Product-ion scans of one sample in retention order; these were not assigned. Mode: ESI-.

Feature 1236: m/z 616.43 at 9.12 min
strong (>30%): 616.43
medium (5-30%): 126.90 281.25 283.25 512.26 531.37 601.45

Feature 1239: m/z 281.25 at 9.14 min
strong (>30%): 281.25

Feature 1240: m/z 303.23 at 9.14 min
strong (>30%): 303.23
medium (5-30%): 256.24
weak (<5%): 282.82

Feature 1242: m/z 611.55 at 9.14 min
strong (>30%): 281.25
medium (5-30%): 282.25

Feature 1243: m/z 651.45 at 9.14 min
strong (>30%): 113.03 119.03 157.00 161.05 179.06 180.06 651.44

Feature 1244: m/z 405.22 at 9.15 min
strong (>30%): 405.22
medium (5-30%): 389.26 390.20 405.30
weak (<5%): 405.11 405.15

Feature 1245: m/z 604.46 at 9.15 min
strong (>30%): 604.43 604.46
medium (5-30%): 126.91 272.23 604.39

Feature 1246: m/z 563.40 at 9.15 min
strong (>30%): 281.25
medium (5-30%): 229.18 282.25

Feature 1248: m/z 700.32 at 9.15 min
strong (>30%): 126.90 181.09 312.29 641.58
medium (5-30%): 305.01 313.30 476.27 496.28 496.30 516.28

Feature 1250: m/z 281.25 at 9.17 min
strong (>30%): 281.25
weak (<5%): 263.24 281.27

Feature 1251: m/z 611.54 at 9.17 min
strong (>30%): 281.25
medium (5-30%): 282.25

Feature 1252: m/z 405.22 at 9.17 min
strong (>30%): 405.22
medium (5-30%): 389.26
weak (<5%): 327.26 391.19 405.29 405.31

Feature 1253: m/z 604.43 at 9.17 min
strong (>30%): 604.43
medium (5-30%): 126.91 604.46
weak (<5%): 281.25 350.23 472.43

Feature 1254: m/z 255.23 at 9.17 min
strong (>30%): 255.23
weak (<5%): 237.22 255.19

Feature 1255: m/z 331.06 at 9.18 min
strong (>30%): 282.25 329.29
medium (5-30%): 126.91 281.25 283.26 331.06 331.26
weak (<5%): 284.26 331.29

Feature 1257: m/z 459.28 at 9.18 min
strong (>30%): 355.27

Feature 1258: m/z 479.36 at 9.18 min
strong (>30%): 479.32 479.36

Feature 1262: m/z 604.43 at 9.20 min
strong (>30%): 604.42
medium (5-30%): 126.91 604.46
weak (<5%): 601.07

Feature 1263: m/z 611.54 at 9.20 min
strong (>30%): 281.25
medium (5-30%): 282.25

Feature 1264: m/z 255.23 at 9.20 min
strong (>30%): 255.23
weak (<5%): 253.22

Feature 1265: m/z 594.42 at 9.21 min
strong (>30%): 594.42
medium (5-30%): 126.91 281.23 533.35 534.35 535.35 592.42

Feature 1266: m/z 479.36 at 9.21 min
strong (>30%): 479.32 479.36

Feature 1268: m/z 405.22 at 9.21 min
strong (>30%): 389.26 405.22
medium (5-30%): 387.28 405.31

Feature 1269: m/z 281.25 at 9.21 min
strong (>30%): 281.25
weak (<5%): 281.15 281.22

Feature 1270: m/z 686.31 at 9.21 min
strong (>30%): 126.91 281.25 297.26 304.99 312.29 356.33 546.38 641.57 642.57 686.51

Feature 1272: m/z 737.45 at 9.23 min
strong (>30%): 737.45

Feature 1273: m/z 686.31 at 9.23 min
strong (>30%): 126.91 281.25 282.25 312.29 405.23 686.51

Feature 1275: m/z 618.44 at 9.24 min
strong (>30%): 618.44
medium (5-30%): 126.91 363.18 531.37 532.38 601.45 616.43 616.46

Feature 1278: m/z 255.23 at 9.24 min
strong (>30%): 255.23
weak (<5%): 237.22

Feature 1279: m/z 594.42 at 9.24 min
strong (>30%): 594.42

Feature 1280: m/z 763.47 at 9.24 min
strong (>30%): 763.47
medium (5-30%): 126.91
weak (<5%): 225.01 329.29

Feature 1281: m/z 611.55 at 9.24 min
strong (>30%): 281.25
medium (5-30%): 282.25

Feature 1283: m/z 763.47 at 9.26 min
strong (>30%): 763.47
medium (5-30%): 126.90
weak (<5%): 225.01 255.23 304.22

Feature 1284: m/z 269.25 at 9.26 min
strong (>30%): 269.25

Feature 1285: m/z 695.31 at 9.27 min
strong (>30%): 695.31
medium (5-30%): 126.91 218.83 365.34

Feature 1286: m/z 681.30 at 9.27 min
strong (>30%): 126.91
medium (5-30%): 240.75 681.29 681.30

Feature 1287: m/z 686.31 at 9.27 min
strong (>30%): 126.90 686.50
medium (5-30%): 167.07 280.11 312.29 313.29 476.27

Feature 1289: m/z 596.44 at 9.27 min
strong (>30%): 596.44
medium (5-30%): 126.91 255.23 267.23 531.38 533.35 533.37

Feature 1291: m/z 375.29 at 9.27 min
strong (>30%): 281.25

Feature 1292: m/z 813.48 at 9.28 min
strong (>30%): 813.49
medium (5-30%): 126.91 172.91 255.23

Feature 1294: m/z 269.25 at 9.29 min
strong (>30%): 269.25

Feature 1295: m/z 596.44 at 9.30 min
strong (>30%): 596.44
weak (<5%): 161.10 269.25 533.35 594.42

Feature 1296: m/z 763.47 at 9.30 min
strong (>30%): 763.47
medium (5-30%): 161.10
weak (<5%): 266.18 761.46

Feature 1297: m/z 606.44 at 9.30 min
strong (>30%): 606.44
medium (5-30%): 126.90 604.42

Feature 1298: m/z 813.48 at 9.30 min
strong (>30%): 813.49
medium (5-30%): 126.91 227.20 279.24

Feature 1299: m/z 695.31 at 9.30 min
strong (>30%): 695.31

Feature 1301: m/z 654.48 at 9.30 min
strong (>30%): 654.48
medium (5-30%): 179.06 417.20

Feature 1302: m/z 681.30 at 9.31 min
strong (>30%): 126.91 213.17
medium (5-30%): 281.25 458.28 681.30

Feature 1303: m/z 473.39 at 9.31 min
strong (>30%): 473.39

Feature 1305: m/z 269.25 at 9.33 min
strong (>30%): 269.25

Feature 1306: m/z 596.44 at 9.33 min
strong (>30%): 596.44
medium (5-30%): 533.35
weak (<5%): 269.24 532.37 533.33 534.35 596.39

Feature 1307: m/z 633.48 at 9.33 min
strong (>30%): 633.48
medium (5-30%): 126.90 377.23
weak (<5%): 303.23 418.45

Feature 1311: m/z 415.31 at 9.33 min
strong (>30%): 255.23

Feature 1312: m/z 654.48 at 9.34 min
strong (>30%): 654.48

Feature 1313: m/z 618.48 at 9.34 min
strong (>30%): 126.91 618.48
medium (5-30%): 531.37 601.45 602.45 603.44 618.44

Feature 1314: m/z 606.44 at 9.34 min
strong (>30%): 606.44
medium (5-30%): 126.91

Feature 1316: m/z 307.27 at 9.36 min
strong (>30%): 307.26
weak (<5%): 306.25 307.02 307.29

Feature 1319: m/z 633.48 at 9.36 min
strong (>30%): 633.48
medium (5-30%): 126.91 377.24 426.13

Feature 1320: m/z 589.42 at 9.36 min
strong (>30%): 239.20 255.23 256.24 281.25 349.21 589.42
medium (5-30%): 112.99 255.20 257.21 257.24 307.27

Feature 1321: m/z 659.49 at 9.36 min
strong (>30%): 659.49
medium (5-30%): 594.32

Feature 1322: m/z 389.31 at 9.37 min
strong (>30%): 329.29

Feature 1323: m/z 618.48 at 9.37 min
strong (>30%): 126.90 363.19 531.37 601.45 618.44 618.48
medium (5-30%): 335.22 602.45

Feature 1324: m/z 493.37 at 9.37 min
strong (>30%): 363.19 493.33 493.37
medium (5-30%): 235.10 433.26

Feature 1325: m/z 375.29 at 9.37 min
strong (>30%): 281.24

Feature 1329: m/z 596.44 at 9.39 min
strong (>30%): 596.44
medium (5-30%): 533.35
weak (<5%): 269.25 534.36

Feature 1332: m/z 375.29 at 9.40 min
strong (>30%): 281.25

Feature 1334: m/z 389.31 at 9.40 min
strong (>30%): 126.90 307.26

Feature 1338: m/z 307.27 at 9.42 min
strong (>30%): 307.27
weak (<5%): 307.21

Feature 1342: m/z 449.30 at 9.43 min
strong (>30%): 363.19
medium (5-30%): 434.27

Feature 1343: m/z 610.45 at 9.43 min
strong (>30%): 281.25
medium (5-30%): 282.25 610.45
weak (<5%): 126.91 255.24 275.29 297.24 515.71 533.34 610.42

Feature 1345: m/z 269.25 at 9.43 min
strong (>30%): 269.25
weak (<5%): 251.24 269.09

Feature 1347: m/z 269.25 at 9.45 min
strong (>30%): 269.25
weak (<5%): 269.21

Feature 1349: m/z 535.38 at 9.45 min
strong (>30%): 126.91 473.39 474.39 535.38
medium (5-30%): 255.23 473.42 475.39 476.39 533.43

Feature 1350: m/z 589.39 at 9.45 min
strong (>30%): 255.23 589.40
medium (5-30%): 112.98 126.91 239.19 256.24 257.21 257.22 257.23 257.25 281.25

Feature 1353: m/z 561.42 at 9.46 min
strong (>30%): 227.20 241.22 255.23 333.21 334.21 561.42
medium (5-30%): 225.19 229.18 307.16 319.19

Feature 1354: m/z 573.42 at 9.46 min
strong (>30%): 239.20 269.25 333.21 334.21 365.17 509.27 573.42
medium (5-30%): 126.91 144.03 536.33

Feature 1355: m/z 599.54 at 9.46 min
strong (>30%): 269.25
medium (5-30%): 126.90 270.25
weak (<5%): 534.34 597.43 599.45

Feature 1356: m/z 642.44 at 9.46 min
strong (>30%): 392.32 642.44
medium (5-30%): 284.27

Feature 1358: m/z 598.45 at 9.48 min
strong (>30%): 269.25 598.45
medium (5-30%): 270.25 533.35 596.44
weak (<5%): 126.91 534.36

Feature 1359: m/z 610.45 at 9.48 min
strong (>30%): 281.25 610.45
medium (5-30%): 126.90 282.25 533.35

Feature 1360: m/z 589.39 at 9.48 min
strong (>30%): 257.21 589.39
medium (5-30%): 126.90 255.23 256.24 281.25 349.21

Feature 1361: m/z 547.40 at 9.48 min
strong (>30%): 213.19 547.41
medium (5-30%): 126.91 214.18 227.20 228.21 333.21 500.40 501.40

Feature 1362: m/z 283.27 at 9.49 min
strong (>30%): 283.26
medium (5-30%): 221.07

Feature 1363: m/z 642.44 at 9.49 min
strong (>30%): 642.44
medium (5-30%): 126.90 161.10 284.27 392.31 393.32 396.62

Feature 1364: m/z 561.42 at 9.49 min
strong (>30%): 227.20 239.20 255.23 319.20 320.19 333.21 559.41 561.40 561.42
medium (5-30%): 226.19 240.21 241.21

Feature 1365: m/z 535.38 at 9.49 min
strong (>30%): 126.91 473.38 474.39 535.38
medium (5-30%): 388.27 475.39 533.42 535.42

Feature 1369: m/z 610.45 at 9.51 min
strong (>30%): 281.25 610.45
medium (5-30%): 126.90 282.25 533.35 534.36
weak (<5%): 461.84

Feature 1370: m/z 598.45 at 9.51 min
strong (>30%): 269.25 598.45
medium (5-30%): 126.91 269.20 270.25 533.35 534.36 535.35 596.44
weak (<5%): 171.10 230.98 381.25 536.34

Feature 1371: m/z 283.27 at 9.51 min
strong (>30%): 282.25 283.27

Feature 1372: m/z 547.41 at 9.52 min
strong (>30%): 213.19 227.20 547.41
medium (5-30%): 170.85 172.84 203.99 214.19 216.84 241.22 333.21 489.39

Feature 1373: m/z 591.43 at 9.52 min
strong (>30%): 126.91 241.22 257.21 349.21 589.40 591.43
medium (5-30%): 349.20 350.21

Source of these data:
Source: Asparagopsis taxiformis
Acquired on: Bruker timsTOF
Sampling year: 2023
Material: gametophyte thalli
Time: Winter
Sample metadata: chromatography: Reversed phase; Phenomenex Kinetex C18 (50 x 2.1mm,1.7um); temp: 17
Dataset: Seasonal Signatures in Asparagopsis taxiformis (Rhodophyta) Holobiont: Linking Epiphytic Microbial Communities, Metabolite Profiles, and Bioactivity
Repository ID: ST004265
